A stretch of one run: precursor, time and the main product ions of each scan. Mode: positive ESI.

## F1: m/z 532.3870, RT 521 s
strong (>30%): 57.073 133.084 233.187 277.214
medium (5-30%): 45.031 89.067 116.992 143.110 165.113 191.100 195.870 203.926 221.150 246.217 274.179 333.231 357.349 359.199 369.059 370.054 390.063 413.483

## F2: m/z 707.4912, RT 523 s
strong (>30%): 45.046 195.116
medium (5-30%): 62.048 77.984 98.993 147.045 195.171 198.791 273.342 283.347 300.974 329.319 340.164 353.816 361.431 371.314 375.677 377.206 430.850 439.210 449.975 469.291 483.660 522.046 550.616 559.086 585.898 585.940 587.136 607.375 615.487 651.093 663.443 663.529

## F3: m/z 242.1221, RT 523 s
strong (>30%): 106.064
medium (5-30%): 59.909 99.915 106.124 137.995 140.901 153.082 156.075 159.074 174.213 178.923 200.062
weak (<5%): 93.055 152.862 173.859 225.853

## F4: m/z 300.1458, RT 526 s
strong (>30%): 93.057 106.064 300.145
medium (5-30%): 46.011 78.029 87.065 169.087 199.098 223.091 224.881 251.001
weak (<5%): 106.129 157.995 165.181 184.230 219.017 219.264

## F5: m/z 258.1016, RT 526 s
strong (>30%): 106.064
medium (5-30%): 79.056 93.061 133.017 133.059 188.220 197.097 240.099 242.095
weak (<5%): 130.915 245.936 253.251

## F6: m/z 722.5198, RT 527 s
strong (>30%): 59.061 60.078
medium (5-30%): 61.021 87.041 130.161 174.174 185.160 240.036 246.812 254.917 257.215 333.907 368.056 369.907 395.055 397.275 398.278 442.336 454.829 531.325 534.548 536.708 571.692 594.745 607.410 637.381 651.745 663.470 696.964 703.927 705.635

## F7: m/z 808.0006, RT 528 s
strong (>30%): 807.996
medium (5-30%): 46.916 154.086 460.683 594.710 616.043 669.149 705.588 743.136
weak (<5%): 46.967 90.049 92.917 171.202 205.092 297.094 305.328 321.836 347.909 349.894 410.820 429.789 460.741 465.810 577.597 615.786 617.041 622.776 623.350 627.199 661.843 711.904 718.310 739.274 746.318 763.563 795.156

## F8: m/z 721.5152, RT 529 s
strong (>30%): 59.060
medium (5-30%): 249.227 397.275 547.458 670.649
weak (<5%): 98.004 144.811 210.782 230.216 260.302 286.177 309.256 353.730 392.030 397.460 423.656 427.051 433.316 458.134 464.175 488.710 527.216 613.430 617.841 624.282 635.614 663.419 682.123

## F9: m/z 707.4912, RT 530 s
strong (>30%): 45.048 607.385
medium (5-30%): 46.043 48.031 105.008 186.915 213.074 227.098 248.837 308.307 331.261 337.943 349.905 361.027 393.021 398.457 412.091 414.820 433.794 434.867 434.952 440.478 441.925 450.658 461.900 462.242 509.704 531.842 551.331 560.296 607.439 634.457 685.137

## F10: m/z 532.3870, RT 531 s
strong (>30%): 89.061 165.083 421.872 467.483
medium (5-30%): 89.109 90.011 203.065 207.791 233.191 343.220 343.281 359.827 413.374 422.722 437.409 463.148 467.908 515.626

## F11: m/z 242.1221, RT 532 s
strong (>30%): 106.065
medium (5-30%): 57.921 77.042 107.876 130.062 140.037 175.137 197.118
weak (<5%): 102.126 106.116 134.935 196.958 215.748

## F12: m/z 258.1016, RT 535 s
strong (>30%): 106.063
medium (5-30%): 46.955 82.942 92.053 93.056 99.096 103.104 106.129 171.215 205.793 236.208 255.716

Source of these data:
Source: Rattus norvegicus
Sample: treatment: whole grain + resistant starch; method: lipidomics CSH MS/MS positive; material: plasma; group: pooled sample per diet group
Study: Metabolomics Workbench ST000343 - GNPS - Modification of metabolites by gut microbiota in response to diet
